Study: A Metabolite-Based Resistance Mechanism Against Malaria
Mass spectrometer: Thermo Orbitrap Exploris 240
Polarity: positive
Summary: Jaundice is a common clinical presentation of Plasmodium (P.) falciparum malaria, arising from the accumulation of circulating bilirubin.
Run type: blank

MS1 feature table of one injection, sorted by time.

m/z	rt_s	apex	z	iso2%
202.9984	1040	1.4e4	-	-
307.8919	1040	1.3e4	-	-
79.0210	1040	1.3e4	-	-
106.0860	1040	1.1e4	-	-
190.9791	1041	8.5e4	-	-
796.8424	1041	3.0e4	-	-
757.3512	1041	2.3e4	-	-
893.2320	1041	1.8e4	-	-
173.1281	1041	1.6e4	-	-
114.1275	1041	1.5e4	-	-
800.1016	1041	1.1e4	-	-
220.9342	1041	1.1e4	-	-
893.3507	1042	1.9e4	-	-
174.1122	1042	1.1e4	-	-
799.8403	1043	1.5e4	-	-
332.9157	1043	1.2e4	-	-
796.1018	1043	1.1e4	-	-
238.1645	1043	1.1e4	-	-
163.9647	1044	1.2e4	-	-
312.2375	1044	9.9e3	-	-
182.0220	1044	9.6e3	-	-
843.6646	1045	2.8e4	-	-
323.8847	1045	1.5e4	-	-
199.0009	1045	1.0e4	-	-
890.9409	1046	2.8e4	-	-
183.0778	1046	2.1e4	-	-
158.1173	1046	1.6e4	-	-
84.9595	1046	1.1e4	-	-
196.1540	1046	3.9e4	-	-
98.0962	1046	2.1e4	-	-
153.9482	1047	1.5e4	-	-
177.9513	1047	1.4e4	-	-
186.1486	1047	1.1e4	-	-
157.1696	1047	1.1e4	-	-
185.9775	1048	1.3e4	-	-
707.4898	1049	1.5e4	-	-
101.0707	1049	1.2e4	-	-
129.1384	1049	1.2e4	-	-
267.1799	1049	9.7e3	-	-
101.1152	1050	1.4e4	-	-
